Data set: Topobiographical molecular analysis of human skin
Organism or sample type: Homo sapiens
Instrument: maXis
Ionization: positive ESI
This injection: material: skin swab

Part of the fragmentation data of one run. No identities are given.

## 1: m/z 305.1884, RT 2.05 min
    94.042 <0.20>
    96.046 <0.09>
    103.072 <0.07>
    105.037 <0.07>
    107.086 <0.06>
    122.037 <0.27>
    123.042 <0.06>
    129.101 <0.21>
    133.106 <0.06>
    137.060 <1.00>
    138.061 <0.34>
    143.105 <0.08>
    153.071 <0.13>
    155.037 <0.07>
    155.122 <0.07>
    165.071 <0.08>
    168.055 <0.06>
    169.069 <0.06>
    170.076 <0.07>
    171.131 <0.07>
    174.064 <0.08>
    182.068 <0.08>
    185.052 <0.07>
    195.080 <0.06>
    201.139 <0.06>
    205.077 <0.09>
    228.129 <0.08>
    234.120 <0.07>
    238.061 <0.07>
    240.016 <0.07>
    243.162 <0.07>
    260.207 <0.07>
    272.109 <0.12>
    273.117 <0.07>
    285.155 <0.08>
    289.160 <0.07>

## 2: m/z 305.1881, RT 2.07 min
    94.041 <0.09>
    100.991 <0.06>
    106.066 <0.07>
    107.051 <0.06>
    113.075 <0.06>
    115.079 <0.08>
    116.058 <0.06>
    122.035 <0.16>
    122.058 <0.05>
    134.037 <0.05>
    137.060 <1.00>
    138.061 <0.26>
    139.041 <0.07>
    141.068 <0.06>
    151.083 <0.07>
    151.110 <0.06>
    152.062 <0.06>
    153.069 <0.20>
    155.035 <0.05>
    160.059 <0.05>
    165.086 <0.05>
    181.060 <0.07>
    183.078 <0.06>
    185.017 <0.06>
    203.030 <0.06>
    213.043 <0.05>
    218.125 <0.06>
    242.080 <0.06>
    244.114 <0.06>
    247.046 <0.07>
    253.109 <0.07>
    267.051 <0.06>
    282.954 <0.07>
    289.121 <0.06>
    289.161 <0.06>
    303.129 <0.06>

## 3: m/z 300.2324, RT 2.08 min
    94.038 <0.07>
    103.039 <0.06>
    103.058 <0.06>
    109.035 <0.06>
    109.060 <0.06>
    121.065 <0.06>
    122.037 <0.40>
    133.087 <0.23>
    134.090 <0.07>
    137.060 <1.00>
    142.077 <0.06>
    142.124 <0.09>
    149.113 <0.06>
    153.071 <0.15>
    168.083 <0.07>
    169.061 <0.06>
    171.079 <0.06>
    195.128 <0.10>
    197.127 <0.09>
    202.056 <0.06>
    205.073 <0.07>
    207.078 <0.07>
    209.056 <0.07>
    209.114 <0.06>
    211.071 <0.06>
    221.127 <0.06>
    225.124 <0.06>
    229.167 <0.06>
    239.156 <0.11>
    253.079 <0.08>
    256.004 <0.06>
    265.170 <0.06>
    273.118 <0.13>
    283.175 <0.45>
    284.179 <0.09>
    298.149 <0.06>

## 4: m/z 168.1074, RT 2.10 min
    93.067 <0.07>
    97.105 <0.06>
    98.855 <0.07>
    100.072 <0.06>
    105.035 <0.07>
    109.027 <0.06>
    109.066 <0.09>
    111.009 <0.06>
    112.045 <0.14>
    113.969 <0.07>
    114.068 <0.06>
    117.090 <0.36>
    121.100 <0.07>
    123.084 <0.06>
    126.034 <0.13>
    129.020 <0.06>
    130.010 <0.07>
    131.109 <0.07>
    132.108 <0.06>
    139.074 <0.07>
    141.055 <0.13>
    143.100 <0.07>
    143.998 <0.07>
    147.034 <0.12>
    147.068 <0.07>
    148.986 <0.07>
    149.093 <0.07>
    149.117 <1.00>
    149.142 <0.07>
    150.121 <0.17>
    151.117 <0.06>
    152.050 <0.06>
    159.087 <0.06>
    161.027 <0.07>
    166.071 <0.06>
    166.091 <0.06>

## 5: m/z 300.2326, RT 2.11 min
    109.098 <0.04>
    122.035 <0.27>
    131.059 <0.05>
    133.086 <0.17>
    134.089 <0.04>
    137.060 <1.00>
    141.069 <0.05>
    144.048 <0.04>
    151.075 <0.04>
    152.063 <0.13>
    153.069 <0.08>
    157.105 <0.04>
    161.949 <0.05>
    165.071 <0.06>
    165.160 <0.04>
    166.079 <0.04>
    170.071 <0.06>
    177.112 <0.08>
    181.058 <0.05>
    193.067 <0.04>
    195.123 <0.08>
    197.054 <0.04>
    197.115 <0.04>
    207.041 <0.04>
    225.125 <0.04>
    229.088 <0.04>
    237.218 <0.04>
    240.081 <0.04>
    241.086 <0.07>
    247.822 <0.04>
    257.247 <0.08>
    272.101 <0.04>
    273.111 <0.13>
    282.172 <0.04>
    283.174 <0.44>
    284.174 <0.05>

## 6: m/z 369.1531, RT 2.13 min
    95.058 <0.26>
    98.971 <0.26>
    109.077 <0.25>
    110.071 <0.57>
    111.071 <0.20>
    114.104 <0.20>
    119.079 <0.21>
    120.100 <0.24>
    129.102 <0.34>
    146.084 <0.24>
    147.074 <0.36>
    157.060 <0.23>
    168.078 <0.23>
    171.098 <1.00>
    181.044 <0.20>
    189.063 <0.21>
    207.061 <0.21>
    210.058 <0.27>
    214.086 <0.22>
    216.051 <0.28>
    223.094 <0.22>
    228.193 <0.28>
    247.021 <0.25>
    257.986 <0.25>
    267.103 <0.30>
    269.007 <0.26>
    269.137 <0.26>
    271.101 <0.24>
    281.688 <0.26>
    290.915 <0.22>
    325.194 <0.22>
    333.180 <0.24>
    335.201 <0.26>
    349.714 <0.22>
    355.126 <0.25>
    367.148 <0.36>

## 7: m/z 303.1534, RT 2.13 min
    94.042 <0.05>
    105.032 <0.03>
    116.056 <0.03>
    122.036 <0.22>
    130.080 <0.03>
    131.050 <0.03>
    137.060 <1.00>
    138.063 <0.15>
    139.063 <0.03>
    149.059 <0.07>
    151.042 <0.03>
    152.062 <0.06>
    153.068 <0.04>
    155.090 <0.03>
    157.132 <0.05>
    158.135 <0.03>
    165.062 <0.04>
    171.092 <0.03>
    181.059 <0.03>
    185.118 <0.03>
    193.089 <0.03>
    197.057 <0.03>
    199.077 <0.03>
    199.181 <0.03>
    211.080 <0.03>
    223.086 <0.06>
    241.088 <0.04>
    253.087 <0.04>
    254.089 <0.03>
    271.104 <0.03>
    273.108 <0.11>
    279.091 <0.03>
    283.178 <0.03>
    284.109 <0.03>
    285.110 <0.05>
    286.114 <0.03>

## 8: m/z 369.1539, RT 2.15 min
    106.083 <0.20>
    110.069 <0.20>
    121.065 <0.22>
    121.083 <0.21>
    135.052 <0.21>
    145.100 <0.19>
    147.075 <0.19>
    152.077 <0.24>
    168.086 <0.21>
    171.099 <0.56>
    171.141 <0.19>
    172.107 <0.31>
    185.083 <0.31>
    186.085 <0.19>
    188.085 <0.21>
    197.096 <0.19>
    204.977 <0.23>
    205.086 <0.19>
    233.038 <0.20>
    243.062 <0.25>
    245.031 <0.21>
    249.094 <0.20>
    265.980 <0.19>
    278.981 <0.19>
    283.058 <0.20>
    286.120 <0.19>
    294.190 <0.20>
    303.151 <0.25>
    317.095 <0.21>
    338.137 <0.19>
    352.158 <0.19>
    354.115 <0.26>
    354.205 <0.19>
    366.105 <0.23>
    366.148 <0.20>
    367.141 <1.00>

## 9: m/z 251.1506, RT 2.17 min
    92.019 <0.62>
    112.049 <0.50>
    122.036 <0.55>
    123.082 <0.50>
    125.059 <0.48>
    137.125 <0.50>
    139.048 <0.55>
    150.093 <0.55>
    154.905 <0.67>
    158.073 <0.55>
    169.116 <0.52>
    197.012 <0.64>
    203.041 <0.52>
    204.045 <0.50>
    205.086 <0.48>
    207.026 <0.48>
    207.104 <0.45>
    208.133 <0.43>
    211.065 <0.71>
    213.080 <0.55>
    218.042 <0.60>
    221.062 <0.55>
    233.070 <1.00>
    233.108 <0.52>
    235.093 <0.57>
    237.041 <0.48>
    249.042 <0.36>
    249.138 <0.45>
    249.267 <0.48>

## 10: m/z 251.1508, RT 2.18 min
    105.031 <0.66>
    109.068 <0.43>
    122.038 <0.40>
    129.039 <0.53>
    129.066 <0.38>
    133.968 <0.45>
    139.050 <0.43>
    144.996 <0.49>
    156.970 <0.74>
    163.089 <0.45>
    165.045 <0.49>
    165.173 <0.43>
    175.111 <0.40>
    182.080 <0.53>
    186.095 <0.43>
    187.013 <0.40>
    191.104 <0.40>
    193.993 <0.36>
    196.067 <0.36>
    197.121 <0.49>
    203.035 <0.74>
    205.077 <0.34>
    206.123 <0.53>
    209.057 <0.40>
    210.032 <0.47>
    217.105 <1.00>
    217.972 <0.38>
    219.068 <0.43>
    221.042 <0.42>
    223.089 <0.36>
    225.065 <0.45>
    233.073 <0.70>
    235.088 <0.42>
    249.110 <0.42>

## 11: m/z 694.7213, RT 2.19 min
    130.063 <0.67>
    155.089 <0.39>
    159.067 <0.41>
    195.105 <0.38>
    246.106 <0.55>
    313.156 <0.39>
    315.079 <0.39>
    337.107 <0.62>
    347.146 <0.52>
    364.186 <0.39>
    378.124 <0.38>
    381.185 <0.41>
    391.065 <0.38>
    395.077 <0.48>
    429.093 <0.38>
    430.156 <0.38>
    431.200 <0.39>
    456.200 <0.44>
    459.211 <0.45>
    508.256 <0.62>
    518.746 <0.38>
    536.243 <0.56>
    537.248 <0.61>
    548.253 <0.47>
    580.265 <0.39>
    598.227 <0.39>
    609.798 <0.39>
    646.305 <0.59>
    660.801 <0.55>
    663.985 <0.39>
    664.337 <0.44>
    665.341 <0.50>
    674.816 <0.65>
    679.819 <0.42>
    688.819 <1.00>
    689.316 <0.64>

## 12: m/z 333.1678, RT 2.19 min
    105.034 <0.50>
    106.040 <0.11>
    115.086 <0.07>
    117.058 <0.06>
    118.062 <0.11>
    122.035 <0.07>
    123.045 <0.08>
    124.047 <0.11>
    130.066 <0.07>
    137.059 <0.90>
    139.069 <0.07>
    145.081 <0.09>
    149.059 <0.99>
    150.064 <0.24>
    151.088 <0.09>
    160.077 <0.06>
    165.063 <0.06>
    166.068 <0.10>
    167.070 <1.00>
    184.053 <0.06>
    188.070 <0.27>
    205.096 <0.26>
    206.095 <0.11>
    221.095 <0.07>
    222.074 <0.07>
    247.105 <0.07>
    255.104 <0.09>
    267.031 <0.07>
    269.155 <0.07>
    272.090 <0.07>
    288.094 <0.08>
    297.146 <0.11>
    303.122 <0.09>
    314.273 <0.07>
    315.123 <0.13>
    330.948 <0.13>

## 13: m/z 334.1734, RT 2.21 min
    105.033 <0.24>
    106.038 <0.16>
    118.065 <0.13>
    122.037 <0.25>
    123.044 <0.07>
    130.049 <0.08>
    134.085 <0.09>
    137.059 <0.75>
    138.062 <0.17>
    143.074 <0.13>
    144.078 <0.07>
    146.061 <0.25>
    149.059 <1.00>
    150.063 <0.16>
    151.042 <0.10>
    159.087 <0.09>
    167.071 <0.81>
    168.072 <0.24>
    178.071 <0.08>
    181.075 <0.14>
    185.060 <0.14>
    188.070 <0.76>
    189.079 <0.10>
    199.074 <0.08>
    205.096 <0.41>
    213.058 <0.08>
    243.099 <0.18>
    252.094 <0.08>
    268.066 <0.08>
    269.741 <0.08>
    272.117 <0.09>
    283.098 <0.11>
    303.123 <0.33>
    315.136 <0.16>
    316.137 <0.08>
    317.118 <0.09>

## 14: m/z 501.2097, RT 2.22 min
    86.098 <0.14>
    107.008 <0.15>
    110.072 <0.15>
    123.053 <0.13>
    127.035 <0.14>
    152.983 <0.13>
    153.015 <0.14>
    153.053 <0.25>
    154.058 <0.24>
    161.057 <0.13>
    165.054 <0.13>
    180.104 <0.16>
    185.078 <0.19>
    186.087 <0.13>
    186.117 <0.13>
    198.125 <0.13>
    200.058 <0.13>
    211.088 <0.13>
    227.098 <0.14>
    261.117 <0.16>
    264.103 <0.14>
    265.005 <0.13>
    283.004 <0.13>
    298.029 <0.14>
    299.885 <0.17>
    302.072 <0.15>
    352.106 <0.14>
    367.693 <0.17>
    406.112 <0.13>
    429.749 <0.13>
    457.109 <0.16>
    498.147 <1.00>
    498.299 <0.22>
    498.561 <0.21>
    498.656 <0.24>
    499.149 <0.24>

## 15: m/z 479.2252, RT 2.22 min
    115.039 <0.13>
    133.049 <0.25>
    139.078 <0.13>
    152.048 <0.13>
    153.055 <0.08>
    154.060 <0.09>
    166.064 <0.08>
    167.071 <0.14>
    170.059 <0.12>
    178.064 <0.13>
    179.034 <0.08>
    179.064 <0.07>
    181.083 <0.08>
    182.059 <0.25>
    185.081 <0.43>
    194.058 <0.22>
    195.067 <0.11>
    197.080 <0.28>
    209.082 <1.00>
    210.084 <0.18>
    221.081 <0.21>
    227.091 <0.87>
    228.094 <0.08>
    233.044 <0.08>
    235.088 <0.08>
    251.093 <0.20>
    263.093 <0.22>
    269.102 <0.09>
    275.090 <0.08>
    281.102 <0.78>
    282.106 <0.21>
    293.101 <0.11>
    299.112 <0.32>
    300.115 <0.08>
    311.112 <0.30>
    317.126 <0.11>

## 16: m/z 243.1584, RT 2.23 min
    86.097 <0.06>
    105.031 <0.05>
    105.065 <0.06>
    107.049 <0.05>
    109.102 <0.05>
    115.086 <0.07>
    120.080 <0.04>
    129.066 <0.23>
    130.073 <0.06>
    132.102 <0.32>
    133.097 <0.05>
    137.049 <0.06>
    149.097 <0.05>
    153.093 <0.03>
    169.098 <0.07>
    171.128 <0.05>
    174.965 <0.05>
    195.156 <0.05>
    197.074 <0.05>
    197.128 <1.00>
    198.131 <0.13>
    212.101 <0.05>
    216.981 <0.05>
    225.119 <0.06>
    225.148 <0.04>
    241.104 <0.09>
    241.132 <0.07>

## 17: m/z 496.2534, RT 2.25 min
    109.062 <0.08>
    115.040 <0.19>
    117.058 <0.08>
    120.081 <0.08>
    123.044 <0.07>
    125.060 <0.28>
    133.052 <0.20>
    137.067 <0.09>
    150.080 <0.11>
    153.054 <0.30>
    154.065 <0.14>
    159.101 <0.09>
    169.053 <0.08>
    177.051 <0.14>
    182.061 <0.11>
    185.030 <0.08>
    185.081 <1.00>
    189.046 <0.08>
    195.065 <0.08>
    197.078 <0.26>
    209.081 <0.52>
    219.098 <0.09>
    221.079 <0.16>
    227.090 <0.38>
    228.090 <0.12>
    275.087 <0.10>
    279.041 <0.08>
    281.100 <0.29>
    294.040 <0.08>
    299.114 <0.24>
    311.116 <0.22>
    317.122 <0.25>
    337.098 <0.13>
    347.132 <0.15>
    446.250 <0.08>
    453.156 <0.10>

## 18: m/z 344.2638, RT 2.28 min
    105.034 <0.18>
    106.036 <0.04>
    107.047 <0.02>
    129.103 <0.02>
    133.085 <0.48>
    134.091 <0.04>
    153.069 <0.02>
    162.062 <0.02>
    163.075 <0.58>
    164.081 <0.06>
    167.131 <0.02>
    175.096 <0.04>
    177.112 <0.22>
    185.081 <0.02>
    187.102 <0.04>
    205.120 <0.02>
    215.107 <0.04>
    221.139 <0.10>
    239.148 <0.04>
    262.109 <0.02>
    265.168 <0.04>
    267.171 <0.02>
    273.917 <0.03>
    279.134 <0.03>
    283.172 <0.06>
    289.137 <0.03>
    309.191 <0.04>
    327.202 <1.00>
    328.205 <0.12>
    341.219 <0.03>

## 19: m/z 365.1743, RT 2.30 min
    84.081 <0.10>
    126.021 <0.09>
    129.101 <0.09>
    130.082 <0.10>
    139.053 <0.11>
    143.031 <0.10>
    144.115 <0.10>
    150.044 <0.10>
    152.040 <0.10>
    155.043 <0.10>
    159.072 <0.09>
    163.074 <0.10>
    165.091 <0.09>
    167.068 <0.10>
    171.115 <0.09>
    171.961 <0.09>
    183.102 <0.10>
    183.155 <0.09>
    226.044 <0.10>
    234.077 <0.09>
    235.030 <0.10>
    248.150 <0.12>
    294.971 <0.10>
    299.049 <0.13>
    309.130 <0.12>
    309.928 <0.12>
    311.186 <0.10>
    319.155 <0.11>
    323.661 <0.12>
    325.186 <0.09>
    338.199 <0.15>
    344.702 <0.10>
    347.094 <0.12>
    351.084 <0.10>
    363.163 <1.00>
    363.223 <0.10>

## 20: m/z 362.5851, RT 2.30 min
    103.001 <0.13>
    105.034 <0.45>
    106.039 <0.12>
    117.078 <0.13>
    119.089 <0.12>
    123.040 <0.11>
    140.070 <0.10>
    143.118 <0.23>
    144.117 <0.10>
    161.047 <0.12>
    162.073 <0.11>
    163.074 <1.00>
    164.079 <0.46>
    175.072 <0.11>
    177.099 <0.10>
    179.005 <0.20>
    179.113 <0.10>
    182.129 <0.09>
    186.119 <0.17>
    213.039 <0.11>
    213.083 <0.09>
    222.121 <0.11>
    225.169 <0.10>
    232.086 <0.12>
    235.140 <0.11>
    237.101 <0.11>
    243.111 <0.11>
    250.093 <0.11>
    262.112 <0.11>
    267.057 <0.10>
    305.165 <0.16>
    310.131 <0.12>
    321.130 <0.10>
    337.026 <0.11>
    343.153 <0.22>
    344.155 <0.10>

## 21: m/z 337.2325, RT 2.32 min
    102.057 <0.63>
    110.067 <0.54>
    127.120 <0.54>
    129.101 <0.78>
    130.066 <0.54>
    135.116 <0.56>
    163.054 <0.61>
    187.078 <0.49>
    191.108 <0.54>
    193.094 <0.71>
    220.991 <0.56>
    223.980 <0.54>
    254.917 <0.49>
    259.153 <0.56>
    266.080 <0.76>
    275.968 <0.66>
    293.212 <0.51>
    297.048 <0.56>
    303.916 <1.00>
    304.884 <0.61>
    317.152 <0.68>
    319.173 <0.71>
    332.686 <0.61>
    335.142 <0.51>

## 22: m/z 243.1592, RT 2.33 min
    108.062 <0.06>
    109.065 <0.10>
    109.102 <0.08>
    111.115 <0.05>
    113.070 <0.05>
    115.071 <0.06>
    121.067 <0.10>
    123.040 <0.06>
    123.080 <0.11>
    129.066 <0.10>
    132.102 <1.00>
    133.031 <0.06>
    133.107 <0.11>
    137.053 <0.06>
    150.066 <0.06>
    153.093 <0.08>
    155.081 <0.09>
    157.082 <0.06>
    169.123 <0.14>
    179.075 <0.06>
    184.080 <0.06>
    186.108 <0.06>
    191.055 <0.06>
    197.129 <0.99>
    198.132 <0.17>
    206.035 <0.06>
    209.123 <0.11>
    209.150 <0.06>
    210.052 <0.06>
    211.133 <0.30>
    213.066 <0.06>
    220.102 <0.07>
    221.145 <0.07>
    229.094 <0.06>
    229.148 <0.06>
    241.140 <0.48>

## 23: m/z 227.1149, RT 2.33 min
    91.058 <0.07>
    95.049 <0.10>
    99.045 <0.09>
    105.034 <0.16>
    109.064 <0.12>
    110.065 <0.06>
    123.004 <0.08>
    123.114 <0.10>
    133.098 <0.13>
    135.080 <0.09>
    138.023 <0.08>
    140.046 <0.30>
    141.095 <0.07>
    145.935 <0.06>
    147.051 <0.06>
    149.061 <0.10>
    149.097 <0.10>
    151.113 <0.18>
    153.062 <0.06>
    153.091 <0.44>
    155.070 <1.00>
    166.130 <0.08>
    167.070 <0.07>
    169.123 <0.41>
    177.051 <0.09>
    178.063 <0.08>
    181.050 <0.89>
    182.054 <0.13>
    191.147 <0.08>
    193.122 <0.13>
    196.037 <0.07>
    207.140 <0.07>
    209.081 <0.41>
    209.152 <0.12>
    210.081 <0.12>
    211.136 <0.08>

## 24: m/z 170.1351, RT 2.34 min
    90.907 <0.06>
    101.022 <0.07>
    103.053 <0.06>
    104.051 <0.06>
    107.088 <0.05>
    108.079 <0.05>
    109.064 <0.06>
    110.061 <0.06>
    111.010 <0.05>
    111.046 <0.06>
    112.075 <0.05>
    112.994 <0.06>
    116.052 <0.05>
    123.078 <0.04>
    124.114 <0.05>
    125.095 <0.05>
    125.966 <0.05>
    127.071 <0.04>
    127.099 <0.06>
    128.108 <0.05>
    130.010 <0.03>
    134.097 <0.07>
    140.046 <0.06>
    141.053 <0.04>
    142.093 <0.05>
    145.033 <0.05>
    150.044 <0.06>
    151.041 <0.06>
    152.107 <1.00>
    153.089 <0.05>
    153.108 <0.10>
    154.040 <0.05>
    167.981 <0.06>

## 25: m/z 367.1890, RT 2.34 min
    93.044 <0.03>
    127.095 <0.03>
    131.075 <0.04>
    133.038 <0.04>
    136.079 <0.03>
    139.053 <0.06>
    140.052 <0.03>
    148.962 <0.03>
    156.067 <0.03>
    163.079 <0.04>
    171.097 <0.03>
    171.149 <0.03>
    185.006 <0.03>
    189.065 <0.04>
    208.118 <0.03>
    209.080 <0.03>
    221.080 <0.03>
    225.041 <0.03>
    226.214 <0.03>
    241.126 <0.04>
    243.102 <0.03>
    250.008 <0.03>
    254.143 <0.03>
    257.045 <0.03>
    261.189 <0.03>
    263.063 <0.03>
    263.137 <0.03>
    276.164 <0.04>
    293.154 <0.03>
    293.706 <0.03>
    299.091 <0.03>
    304.163 <0.05>
    315.048 <0.03>
    343.061 <0.03>
    364.180 <0.03>
    365.136 <1.00>

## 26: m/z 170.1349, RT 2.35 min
    93.071 <0.04>
    95.086 <0.04>
    96.044 <0.04>
    97.060 <0.05>
    99.052 <0.05>
    99.110 <0.05>
    105.067 <0.04>
    107.084 <0.04>
    109.023 <0.05>
    109.064 <0.04>
    110.060 <0.05>
    110.093 <0.05>
    111.117 <0.05>
    112.018 <0.05>
    112.076 <0.05>
    118.062 <0.03>
    123.079 <0.10>
    124.113 <0.07>
    127.077 <0.06>
    127.102 <0.05>
    128.104 <0.05>
    129.111 <0.05>
    130.975 <0.05>
    132.005 <0.05>
    134.094 <0.07>
    139.036 <0.04>
    146.052 <0.05>
    147.061 <0.05>
    148.020 <0.06>
    148.998 <0.07>
    152.107 <1.00>
    152.163 <0.05>
    153.090 <0.05>
    153.109 <0.16>
    155.075 <0.05>

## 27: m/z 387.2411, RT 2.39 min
    91.056 <0.03>
    95.086 <0.04>
    105.070 <0.07>
    106.072 <0.03>
    113.060 <0.07>
    119.085 <0.10>
    121.097 <0.03>
    123.044 <0.05>
    123.080 <0.12>
    127.073 <0.05>
    131.073 <0.04>
    133.086 <0.30>
    134.090 <0.03>
    135.117 <0.07>
    137.096 <0.04>
    149.095 <0.17>
    150.100 <0.06>
    161.132 <0.18>
    162.136 <0.04>
    163.112 <0.07>
    165.089 <0.05>
    165.126 <0.07>
    170.974 <0.03>
    177.110 <0.19>
    179.144 <0.06>
    189.129 <0.21>
    190.129 <0.04>
    207.139 <1.00>
    208.142 <0.10>
    221.138 <0.10>
    225.151 <0.05>
    235.113 <0.04>
    327.203 <0.06>
    371.227 <0.80>
    372.232 <0.09>
    385.192 <0.04>

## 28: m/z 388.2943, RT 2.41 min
    133.086 <0.40>
    134.089 <0.03>
    177.112 <0.32>
    189.129 <0.02>
    207.137 <0.03>
    221.138 <0.08>
    239.149 <0.03>
    265.165 <0.02>
    283.174 <0.07>
    327.203 <0.10>
    353.217 <0.02>
    371.228 <1.00>
    372.230 <0.22>
    373.235 <0.07>

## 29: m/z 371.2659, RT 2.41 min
    89.062 <0.05>
    107.963 <0.06>
    112.085 <0.06>
    120.020 <0.05>
    125.001 <0.05>
    129.102 <0.06>
    132.058 <0.06>
    133.086 <1.00>
    134.092 <0.23>
    135.107 <0.06>
    137.058 <0.06>
    139.053 <0.06>
    149.059 <0.05>
    151.113 <0.06>
    165.050 <0.05>
    166.061 <0.07>
    177.112 <0.74>
    179.004 <0.05>
    179.110 <0.12>
    207.150 <0.06>
    211.140 <0.06>
    215.023 <0.06>
    221.139 <0.15>
    222.145 <0.06>
    227.113 <0.05>
    239.150 <0.14>
    241.089 <0.07>
    255.136 <0.06>
    264.170 <0.06>
    266.168 <0.07>
    283.174 <0.12>
    293.083 <0.07>
    314.132 <0.06>
    327.199 <0.14>
    328.203 <0.07>
    352.176 <0.05>

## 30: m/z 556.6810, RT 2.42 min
    110.069 <0.18>
    111.077 <0.20>
    126.053 <0.17>
    129.104 <0.30>
    167.069 <0.18>
    181.082 <0.26>
    194.082 <0.17>
    215.145 <0.31>
    216.098 <0.17>
    237.160 <0.18>
    238.082 <0.17>
    239.127 <0.18>
    253.094 <0.40>
    255.125 <0.18>
    269.053 <0.17>
    274.121 <0.20>
    283.115 <0.18>
    301.106 <0.27>
    302.110 <0.23>
    311.158 <0.20>
    342.149 <0.19>
    347.150 <1.00>
    348.154 <0.49>
    357.739 <0.22>
    365.133 <0.29>
    366.123 <0.18>
    377.159 <0.23>
    432.242 <0.18>
    453.923 <0.20>
    476.932 <0.18>
    480.232 <0.17>
    481.754 <0.18>
    495.281 <0.19>
    512.804 <0.18>
    517.828 <0.21>
    547.039 <0.18>
